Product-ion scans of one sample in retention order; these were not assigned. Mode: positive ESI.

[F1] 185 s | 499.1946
154.0555, 7.7; 199.1537, 8.6; 281.1432, 9.8; 283.1484, 9.6
301.1430, 9.3; 393.4693, 15.4; 396.1099, 9.6; 446.1853, 8.9
497.2063, 8.4; 499.1967, 100.0

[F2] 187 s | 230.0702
105.0338, 56.4; 106.0359, 6.5; 149.0599, 15.7; 150.0628, 15.7
163.0271, 9.2; 179.0007, 17.1; 181.0365, 10.3; 197.0111, 22.4
215.0219, 37.0; 230.0698, 100.0

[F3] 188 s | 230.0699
105.0337, 68.2; 149.0597, 21.9; 150.0621, 20.9; 163.0266, 7.6
179.0013, 15.9; 181.0377, 8.7; 197.0121, 22.1; 215.0215, 40.6
225.0661, 8.7; 230.0706, 100.0

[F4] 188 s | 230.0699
105.0332, 68.1; 106.0373, 6.5; 149.0589, 21.7; 150.0632, 17.1
160.9872, 5.8; 179.0033, 12.8; 181.0374, 11.4; 197.0130, 22.6
215.0212, 25.2; 230.0699, 100.0

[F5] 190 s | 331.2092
105.0365, 4.4; 121.1145, 2.1; 149.0594, 27.5; 190.1462, 2.3
195.0667, 5.1; 230.0697, 4.5; 265.1206, 2.3; 297.2030, 2.5
329.1942, 6.8; 331.2092, 100.0

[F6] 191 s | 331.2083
105.0341, 3.2; 149.0595, 35.8; 215.0197, 3.8; 230.0727, 3.1
236.0773, 3.2; 265.1553, 3.4; 329.1469, 6.4; 329.1927, 10.3
329.6888, 4.2; 331.2091, 100.0

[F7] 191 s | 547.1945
181.0481, 4.2; 233.0793, 14.2; 337.1048, 100.0; 338.1073, 24.7
339.1098, 3.1

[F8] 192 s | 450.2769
80.0545, 33.5; 89.0597, 55.3; 102.0663, 17.0; 124.0812, 19.9
133.0853, 100.0; 146.0925, 26.5; 155.1014, 20.3; 177.1126, 60.8
199.1259, 19.8; 221.1373, 25.4

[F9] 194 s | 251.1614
117.8735, 11.1; 133.0697, 6.9; 139.0372, 11.1; 163.0311, 6.6
183.0128, 8.5; 193.1219, 10.3; 205.0378, 8.2; 209.0944, 7.4
239.0704, 7.2; 251.1595, 100.0

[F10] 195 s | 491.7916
89.0587, 79.4; 133.0880, 100.0; 166.0913, 31.3; 177.1093, 51.9
188.1002, 38.5; 210.1194, 35.5; 219.1198, 38.5; 232.1282, 45.8
483.2799, 66.4; 483.7693, 35.5

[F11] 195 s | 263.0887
105.0312, 7.8; 151.0659, 6.2; 171.0321, 5.6; 173.0384, 5.8
196.0101, 5.8; 196.1053, 7.8; 231.0652, 20.4; 232.0596, 8.2
246.1502, 9.3; 263.0851, 100.0

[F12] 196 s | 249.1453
162.9932, 7.5; 179.0056, 11.9; 179.0488, 8.2; 191.0621, 13.6
197.0797, 8.0; 203.1126, 9.4; 215.0216, 9.2; 220.0847, 8.7
222.1135, 8.2; 249.1449, 100.0

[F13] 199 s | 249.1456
119.0920, 4.6; 129.0473, 16.7; 191.0660, 5.1; 196.0528, 5.6
201.0410, 8.0; 207.0314, 10.4; 209.9931, 4.3; 215.0226, 4.7
229.0596, 4.6; 249.1462, 100.0

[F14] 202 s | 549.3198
89.0601, 23.0; 133.0856, 19.8; 166.0899, 10.2; 177.1124, 11.2
188.1034, 11.0; 210.1184, 11.3; 232.1301, 11.2; 233.0779, 20.3
337.1042, 100.0; 338.1047, 16.0

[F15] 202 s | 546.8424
89.0596, 21.4; 133.0858, 19.4; 166.0889, 6.1; 177.1122, 12.3
188.1032, 6.8; 221.1383, 6.3; 233.0808, 8.5; 254.1409, 7.3
337.1046, 100.0; 338.1096, 19.3

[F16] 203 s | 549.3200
89.0604, 10.5; 133.0855, 17.0; 144.0739, 8.0; 166.0925, 7.9
177.1110, 7.6; 233.0789, 14.9; 337.1049, 100.0; 338.1081, 14.1
339.1112, 6.4; 549.3181, 6.3

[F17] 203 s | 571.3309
89.0600, 73.7; 133.0853, 100.0; 166.0890, 22.9; 177.1109, 49.6
188.1044, 20.6; 210.1170, 18.4; 221.1369, 28.4; 232.1284, 28.2
365.1362, 55.9; 571.3305, 23.5

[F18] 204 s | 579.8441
89.0601, 100.0; 133.0856, 91.0; 177.1116, 30.8; 254.1416, 41.4
267.1561, 34.6; 298.1731, 22.4; 337.1051, 51.4; 571.3246, 61.7
571.8509, 31.5; 579.8400, 96.6

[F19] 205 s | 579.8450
89.0579, 100.0; 133.0858, 58.8; 177.1116, 56.4; 210.1172, 38.2
232.1241, 39.7; 254.1369, 31.4; 267.1567, 81.4; 337.1053, 60.8
571.3270, 43.1; 579.8427, 97.1

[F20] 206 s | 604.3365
133.0850, 6.5; 177.1146, 5.7; 232.1286, 3.2; 276.1524, 4.2
289.1028, 8.7; 337.1022, 4.5; 601.3250, 6.4; 601.8560, 16.3
602.3654, 9.4; 604.3360, 100.0

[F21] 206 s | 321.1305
123.0422, 18.6; 151.0737, 6.6; 182.0732, 7.8; 233.0006, 7.2
234.1234, 9.1; 246.1230, 6.8; 267.0959, 7.0; 270.1365, 7.0
280.7683, 7.6; 321.1281, 100.0

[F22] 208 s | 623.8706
89.0581, 29.9; 133.0856, 43.7; 177.1115, 26.0; 344.1765, 40.2
468.2516, 100.0; 593.3322, 79.7; 615.3520, 49.2; 615.8623, 31.2
622.0275, 35.1; 623.8725, 88.1

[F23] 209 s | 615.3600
133.0857, 100.0; 144.0811, 24.7; 153.0893, 25.1; 166.0765, 22.1
177.1149, 52.8; 232.1276, 22.1; 276.1632, 24.3; 337.1095, 21.0
612.3648, 20.2; 615.3552, 27.3

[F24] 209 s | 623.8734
89.0598, 51.8; 133.0853, 56.1; 285.1621, 34.4; 337.1043, 39.3
343.1631, 49.1; 468.2506, 100.0; 469.2521, 50.3; 593.3357, 75.0
594.3274, 34.4; 623.8676, 31.4

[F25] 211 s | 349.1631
85.0680, 6.7; 141.0663, 6.5; 149.0994, 10.5; 283.1138, 11.0
301.1035, 9.1; 331.2177, 7.2; 334.1396, 6.9; 347.1394, 9.7
347.1833, 14.9; 349.1618, 100.0

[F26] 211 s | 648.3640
89.0591, 9.9; 133.0875, 16.7; 301.1023, 4.1; 337.1034, 100.0
338.1064, 9.9; 365.1324, 5.0; 604.3663, 3.7; 645.8847, 7.8
646.3760, 4.7; 648.3629, 31.0

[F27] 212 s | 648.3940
89.0603, 5.5; 102.0656, 4.1; 133.0826, 9.9; 155.0977, 4.2
177.1071, 5.2; 337.1047, 100.0; 337.1945, 5.5; 338.1088, 14.2
347.1397, 4.2; 637.3963, 3.9

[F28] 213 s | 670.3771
89.0608, 34.1; 133.0863, 31.6; 144.0767, 13.2; 155.0995, 9.2
177.1112, 27.9; 243.1514, 11.9; 337.1059, 12.3; 659.4062, 18.5
667.8948, 34.5; 670.3780, 100.0

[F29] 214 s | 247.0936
107.0861, 11.2; 144.0039, 9.5; 165.0659, 12.8; 187.0020, 12.8
187.0768, 8.4; 196.1232, 14.5; 197.0054, 11.2; 213.1118, 8.8
225.0800, 10.1; 247.0950, 100.0

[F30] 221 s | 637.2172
293.1938, 10.2; 343.1688, 13.3; 440.1385, 12.0; 532.6509, 10.7
591.3148, 11.8; 593.3381, 13.8; 594.3336, 10.7; 634.3676, 10.7
635.2082, 12.5; 637.2215, 100.0

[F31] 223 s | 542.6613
89.0597, 28.2; 133.0886, 16.9; 168.1064, 10.8; 177.1103, 22.2
178.1191, 15.5; 183.0396, 10.5; 188.1031, 17.7; 233.0822, 17.2
257.0705, 11.1; 337.1073, 100.0

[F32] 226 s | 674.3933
257.1302, 9.1; 258.1311, 8.7; 337.1067, 15.9; 365.1353, 15.3
423.2213, 11.9; 424.2209, 18.3; 425.2295, 7.4; 549.3083, 35.9
550.3093, 14.6; 674.3923, 100.0

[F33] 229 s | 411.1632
81.0354, 9.1; 107.0854, 8.1; 119.0877, 10.2; 149.0602, 11.2
149.0981, 17.4; 219.0565, 8.8; 247.1198, 11.9; 351.1367, 10.0
409.2159, 15.1; 411.1653, 100.0

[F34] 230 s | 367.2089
101.0592, 3.8; 107.0504, 3.9; 204.1115, 4.8; 267.1580, 5.6
337.1726, 3.7; 357.1346, 3.9; 365.0998, 7.6; 365.1366, 100.0
365.2084, 8.1; 367.2085, 50.0

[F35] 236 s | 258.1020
105.0331, 25.3; 160.9902, 10.9; 163.0742, 26.7; 164.0791, 18.8
179.0029, 28.0; 197.0120, 41.0; 197.0813, 35.4; 206.0880, 9.3
215.0217, 50.0; 258.1021, 100.0

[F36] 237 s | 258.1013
105.0342, 18.2; 160.9898, 5.3; 163.0743, 17.5; 164.0772, 12.5
179.0007, 14.6; 197.0126, 27.5; 197.0827, 26.9; 206.0904, 11.8
215.0225, 49.3; 258.1009, 100.0

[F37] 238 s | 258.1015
105.0336, 13.6; 160.9909, 9.6; 163.0743, 21.5; 164.0783, 18.6
179.0023, 19.3; 197.0120, 36.6; 197.0840, 21.5; 206.0890, 26.4
215.0232, 65.3; 258.1018, 100.0

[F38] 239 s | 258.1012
105.0313, 14.4; 163.0764, 26.3; 164.0753, 13.2; 165.0798, 7.0
179.0019, 16.8; 197.0118, 30.3; 197.0856, 11.7; 206.0876, 21.7
215.0232, 41.2; 258.1012, 100.0

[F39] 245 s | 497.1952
115.0543, 3.7; 259.0943, 13.3; 260.1036, 4.2; 261.1091, 100.0
262.1156, 11.4; 317.1347, 4.3; 318.1360, 3.4; 377.1615, 6.4
437.1786, 11.4; 497.2019, 58.0

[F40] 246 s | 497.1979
117.0685, 5.6; 259.0950, 78.6; 260.0968, 10.4; 261.0714, 5.1
261.1085, 100.0; 262.1140, 9.4; 377.1587, 5.3; 437.1777, 13.1
438.1872, 4.6; 497.2003, 85.3

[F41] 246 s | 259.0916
139.0680, 0.6; 145.0976, 0.7; 157.0803, 0.7; 192.9774, 0.5
208.0615, 0.6; 209.0683, 0.5; 230.0728, 0.6; 259.0939, 100.0

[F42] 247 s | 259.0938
259.0937, 100.0

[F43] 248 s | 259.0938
137.0544, 0.8; 259.0938, 100.0

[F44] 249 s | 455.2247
107.0871, 8.9; 179.1081, 8.2; 211.0991, 9.3; 284.8584, 6.8
350.1279, 7.0; 353.7179, 7.0; 420.2469, 7.5; 453.1751, 9.8
453.2802, 33.8; 455.2279, 100.0

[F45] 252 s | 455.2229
93.0700, 5.8; 133.0869, 6.8; 137.1298, 6.2; 159.0442, 6.7
233.0766, 6.7; 317.0325, 5.8; 437.2418, 5.8; 453.2373, 7.3
453.2900, 5.8; 455.2258, 100.0

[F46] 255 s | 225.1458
81.0716, 7.6; 108.0354, 7.8; 133.1006, 6.6; 135.0803, 9.6
153.0856, 7.8; 172.9512, 6.6; 179.9393, 6.8; 193.0807, 6.6
207.1458, 7.6; 225.1468, 100.0

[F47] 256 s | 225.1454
133.1026, 6.9; 143.9980, 8.4; 184.0950, 6.4; 193.0990, 13.0
197.0872, 8.8; 203.1079, 7.6; 206.1174, 8.1; 210.0116, 8.8
211.1167, 6.6; 225.1464, 100.0

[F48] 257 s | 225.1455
85.0665, 7.9; 119.0814, 6.9; 122.0299, 7.1; 135.0824, 14.2
139.1131, 10.8; 149.0558, 8.1; 161.9657, 7.1; 171.0329, 6.6
216.0857, 6.9; 225.1463, 100.0

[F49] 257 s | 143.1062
91.0387, 7.6; 97.0993, 4.3; 98.0595, 4.3; 120.9690, 5.3
123.0379, 6.1; 131.9706, 4.1; 143.1048, 100.0

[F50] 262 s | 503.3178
79.0526, 10.2; 95.0499, 12.0; 95.0865, 9.0; 201.1230, 8.4
233.0779, 42.2; 234.0851, 9.4; 261.1107, 22.2; 262.1129, 13.5
381.1910, 9.6; 503.3150, 100.0

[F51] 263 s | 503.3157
95.0482, 18.1; 201.1280, 29.7; 226.1141, 10.8; 233.0762, 40.0
261.1115, 29.5; 262.1118, 18.1; 265.1400, 10.8; 457.2409, 11.4
501.2882, 14.6; 503.3189, 100.0

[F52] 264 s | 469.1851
93.0701, 10.8; 125.0942, 9.8; 139.0419, 9.8; 186.0384, 11.4
233.0805, 40.2; 261.1104, 100.0; 400.1402, 11.1; 429.0648, 10.1
467.2178, 22.5; 469.1873, 61.4

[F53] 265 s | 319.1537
124.0355, 6.3; 151.0685, 7.0; 168.8971, 6.3; 169.9950, 6.6
170.2004, 8.0; 215.0226, 7.5; 215.1423, 6.1; 219.1365, 6.6
291.1334, 7.5; 319.1492, 100.0

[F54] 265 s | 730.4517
246.8596, 6.7; 264.9602, 8.5; 373.1985, 8.2; 420.2618, 7.8
442.0546, 6.7; 480.2831, 15.1; 481.2940, 10.0; 555.2437, 8.9
605.3668, 30.9; 730.4532, 100.0

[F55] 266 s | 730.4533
95.0866, 11.4; 133.0642, 7.0; 387.2172, 10.2; 430.2164, 6.8
479.2784, 7.2; 480.2884, 16.4; 481.2939, 12.3; 605.3752, 15.5
606.3755, 22.3; 730.4566, 100.0

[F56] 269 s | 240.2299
99.0749, 3.4; 105.0334, 30.2; 109.1019, 3.1; 117.0931, 13.8
163.0424, 4.5; 163.0759, 100.0; 164.0807, 10.0; 176.1201, 3.6
219.0572, 4.1; 222.9343, 3.4

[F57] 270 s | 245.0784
97.0654, 3.1; 107.9682, 3.8; 193.0770, 3.8; 197.0489, 3.4
227.1588, 4.8; 239.1849, 5.3; 242.1239, 5.1; 245.0758, 100.0

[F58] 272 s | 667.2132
143.0876, 4.2; 335.0926, 4.1; 335.1826, 4.3; 335.2203, 22.0
337.1052, 86.7; 338.1059, 16.8; 353.0983, 100.0; 354.1019, 25.7
549.2310, 6.4; 609.2509, 7.8

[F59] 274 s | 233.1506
77.0355, 11.1; 95.0473, 8.5; 105.0335, 26.8; 137.0248, 8.5
159.0584, 10.1; 181.0111, 15.7; 209.0310, 9.5; 212.0807, 7.8
220.0456, 8.8; 233.1530, 100.0

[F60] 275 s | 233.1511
87.0382, 3.4; 105.0315, 2.4; 145.0705, 3.3; 165.0590, 4.2
172.0439, 3.3; 175.9257, 3.5; 192.0923, 2.5; 197.0048, 2.6
218.0676, 3.7; 233.1516, 100.0

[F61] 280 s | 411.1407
94.0726, 9.5; 121.0641, 10.8; 223.1068, 13.0; 291.2000, 18.7
333.1751, 20.6; 341.1735, 9.5; 343.0651, 10.8; 394.8599, 10.5
409.2531, 29.2; 411.1381, 100.0

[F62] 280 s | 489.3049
141.0916, 8.6; 181.0134, 9.6; 197.1400, 8.3; 257.1290, 8.6
261.1149, 18.2; 262.1122, 18.0; 372.6711, 8.3; 451.2164, 8.3
487.2404, 13.3; 489.3001, 100.0

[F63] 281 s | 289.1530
95.0462, 17.3; 125.0878, 8.5; 144.9572, 8.5; 150.9995, 14.3
164.1117, 8.5; 176.0287, 10.6; 181.1196, 8.8; 253.2418, 9.7
255.1293, 8.8; 289.1515, 100.0

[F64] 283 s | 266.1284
105.0365, 48.1; 139.1344, 34.6; 165.0065, 49.4; 182.0315, 35.8
193.0780, 51.8; 195.1272, 35.8; 219.0679, 100.0; 221.1306, 50.6
239.0992, 34.6; 264.1304, 43.2

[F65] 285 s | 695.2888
149.0636, 6.9; 253.1593, 22.7; 285.1199, 6.9; 337.1113, 9.5
395.1927, 7.3; 575.2368, 8.0; 575.2651, 8.3; 635.2618, 39.8
636.2623, 12.7; 695.2934, 100.0

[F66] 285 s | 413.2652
125.1318, 56.7; 149.0609, 100.0; 172.0403, 68.7; 179.1112, 43.3
199.0738, 49.3; 269.1424, 49.3; 304.3084, 43.3; 325.0382, 65.6
409.0892, 43.3; 411.2686, 77.6

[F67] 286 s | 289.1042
109.1003, 6.0; 113.0964, 6.2; 173.0445, 6.2; 194.0104, 6.9
211.0506, 7.4; 236.0436, 6.9; 243.1065, 9.2; 248.1073, 7.6
272.1539, 6.9; 289.1055, 100.0

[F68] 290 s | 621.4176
201.0204, 9.2; 279.1656, 12.2; 303.2061, 8.9; 307.0942, 47.2
308.0956, 9.2; 337.1050, 25.0; 365.1360, 9.4; 371.1137, 9.2
388.4792, 8.3; 621.4231, 100.0

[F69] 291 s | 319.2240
142.9442, 7.6; 149.0546, 7.6; 186.1356, 7.9; 209.0897, 11.3
219.0985, 10.4; 253.2201, 8.7; 296.0534, 10.1; 296.1468, 9.0
317.1690, 9.6; 319.2216, 100.0

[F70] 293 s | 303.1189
97.0779, 5.5; 143.0806, 5.3; 145.0182, 6.0; 156.0391, 5.0
202.1071, 8.1; 206.1189, 5.1; 244.0874, 5.5; 258.2767, 5.1
301.1745, 10.1; 303.1174, 100.0

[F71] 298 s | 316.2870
105.0358, 3.5; 149.0589, 100.0; 150.0639, 14.5; 316.2905, 12.9

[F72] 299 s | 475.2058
117.0920, 12.1; 149.0235, 34.1; 149.0558, 24.4; 163.0739, 100.0
164.0749, 17.1; 193.0890, 18.8; 239.0960, 15.0; 459.2797, 12.4
473.3012, 14.1; 475.2088, 50.9

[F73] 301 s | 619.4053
144.0815, 9.3; 199.1252, 8.5; 366.1400, 10.5; 429.2416, 12.9
451.7658, 9.3; 554.3240, 10.5; 599.3406, 10.2; 615.8975, 8.8
617.3724, 18.5; 619.4012, 100.0

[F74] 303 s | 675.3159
337.1081, 18.9; 359.2229, 3.5; 365.1364, 21.4; 437.1922, 100.0
438.1998, 28.6; 439.1974, 9.3; 475.2018, 5.6; 485.3391, 3.2
612.2523, 3.4; 672.2814, 3.4

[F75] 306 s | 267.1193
87.0427, 7.2; 127.1086, 9.3; 147.0803, 7.5; 149.0964, 9.6
153.0889, 6.0; 169.1208, 6.3; 211.0590, 16.7; 257.0740, 14.0
264.9550, 7.2; 267.1230, 100.0

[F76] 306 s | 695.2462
300.2010, 3.9; 335.2300, 5.9; 337.1089, 32.0; 381.1307, 100.0
382.1347, 22.8; 383.1307, 11.2; 453.1967, 3.7; 692.3391, 4.7
692.8878, 3.7; 693.4368, 11.3

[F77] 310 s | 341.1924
109.1066, 3.6; 115.1005, 3.4; 125.0581, 3.8; 163.0731, 23.3
163.1094, 3.3; 229.0747, 3.1; 269.1301, 5.9; 339.1171, 11.4
339.1774, 4.2; 341.1920, 100.0

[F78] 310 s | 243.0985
99.0790, 6.6; 99.1090, 9.7; 149.0579, 9.4; 149.1296, 9.1
165.1628, 6.6; 179.1409, 8.2; 200.9809, 6.6; 215.0206, 6.6
227.1875, 7.5; 243.0977, 100.0

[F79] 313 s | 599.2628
97.0637, 11.1; 142.9394, 34.0; 261.1144, 11.5; 299.2548, 10.9
311.1273, 100.0; 312.1379, 16.2; 313.1271, 15.7; 365.1420, 20.6
597.2300, 9.9; 599.2655, 70.5

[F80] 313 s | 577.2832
261.1107, 41.1; 311.1258, 100.0; 312.1280, 8.6; 313.1271, 13.0
329.1337, 9.8; 337.1040, 45.9; 338.1125, 26.2; 365.1335, 21.6
382.1989, 7.7; 575.3273, 16.3

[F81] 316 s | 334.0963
105.0339, 8.5; 149.0595, 100.0; 150.0630, 13.8; 334.0963, 14.5

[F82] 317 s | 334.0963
105.0335, 11.0; 149.0595, 100.0; 150.0631, 12.8; 334.0969, 17.0

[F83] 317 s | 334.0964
105.0339, 12.9; 149.0596, 100.0; 150.0629, 12.3; 215.0222, 3.7
334.0972, 24.5

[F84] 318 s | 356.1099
105.0332, 29.1; 149.0594, 100.0; 150.0647, 4.0; 215.0240, 3.8
285.0618, 5.2; 311.0815, 10.4; 356.1115, 27.9

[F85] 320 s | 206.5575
105.0102, 10.7; 105.0328, 100.0; 106.0378, 16.5; 109.0986, 9.3
150.9833, 23.5; 165.1118, 17.6; 194.1390, 12.5; 195.0541, 14.1
197.0161, 23.2; 204.0517, 25.6

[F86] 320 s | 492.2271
105.0329, 8.9; 149.0593, 20.1; 179.0011, 5.7; 197.0124, 5.6
215.0229, 6.9; 285.0634, 3.0; 334.0959, 100.0; 335.0970, 9.5
336.0935, 3.0; 475.1068, 7.2

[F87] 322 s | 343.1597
95.0497, 6.9; 105.0329, 52.5; 149.0579, 11.7; 150.0566, 10.4
163.0743, 100.0; 164.0792, 12.4; 238.9937, 7.7; 267.0147, 7.0
283.0290, 16.3; 287.0970, 8.2

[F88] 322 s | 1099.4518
477.2631, 6.8; 859.3769, 8.3; 860.3754, 7.0; 919.3829, 6.9
920.3851, 6.9; 979.4106, 14.1; 1039.4414, 14.4; 1040.4547, 9.0
1041.4336, 8.3; 1099.4576, 100.0

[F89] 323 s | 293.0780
81.0722, 12.3; 89.0613, 5.5; 126.9591, 5.5; 135.1066, 7.0
149.0618, 29.3; 193.1532, 6.3; 226.8991, 6.1; 277.2100, 10.7
291.1914, 19.7; 293.0812, 100.0

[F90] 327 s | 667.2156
233.0776, 6.3; 337.1051, 100.0; 337.2307, 3.3; 338.1066, 26.5
339.1101, 4.6; 339.2523, 14.0; 340.2546, 4.0; 353.0947, 6.8
355.2159, 4.7; 373.2272, 13.1

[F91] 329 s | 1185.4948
765.3433, 3.7; 885.3807, 5.7; 945.4131, 6.6; 1005.4316, 5.6
1006.4407, 5.9; 1065.4563, 7.5; 1066.4551, 5.3; 1125.4795, 11.2
1126.4652, 5.3; 1185.4937, 100.0

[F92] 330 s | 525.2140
157.0832, 8.0; 253.1488, 3.7; 261.1080, 8.9; 269.0776, 2.8
305.0992, 16.9; 403.1780, 6.0; 409.1304, 7.7; 410.1252, 3.2
522.3661, 3.0; 525.2100, 100.0

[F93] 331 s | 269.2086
100.0805, 7.1; 145.1071, 8.1; 175.0434, 7.6; 193.0033, 19.0
203.0860, 8.5; 222.1137, 7.8; 231.1075, 10.2; 249.0105, 6.9
249.0568, 12.3; 269.2079, 100.0

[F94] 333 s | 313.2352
105.0350, 7.0; 149.0597, 100.0; 253.1408, 6.1; 293.2118, 8.5
313.2345, 75.3

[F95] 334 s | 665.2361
337.1040, 51.6; 338.1098, 11.9; 351.1190, 100.0; 352.1246, 26.4
353.1267, 6.1; 663.3340, 3.6

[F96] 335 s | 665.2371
337.1050, 70.7; 338.1060, 15.1; 351.1212, 100.0; 352.1252, 22.6

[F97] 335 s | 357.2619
107.0866, 1.4; 132.9917, 1.0; 149.0577, 1.4; 219.1425, 1.4
311.2187, 1.3; 319.1459, 1.2; 355.1366, 1.3; 355.1878, 1.1
355.2798, 2.5; 357.2621, 100.0

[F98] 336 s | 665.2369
337.1046, 76.9; 338.1077, 16.0; 351.1208, 100.0; 352.1254, 18.5
663.4341, 5.0

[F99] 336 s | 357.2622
136.1148, 1.3; 163.0727, 1.6; 168.0703, 1.2; 187.1450, 1.3
223.1361, 1.5; 296.2572, 1.6; 311.1439, 2.7; 340.2648, 1.5
355.2814, 2.5; 357.2617, 100.0

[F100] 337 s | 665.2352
337.1047, 80.3; 338.1080, 16.0; 351.1203, 100.0; 352.1224, 21.1
663.4305, 15.5

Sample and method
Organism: Homo sapiens
Instrument: maXis
Material: feces
Project: Danone fermentation study
Accession: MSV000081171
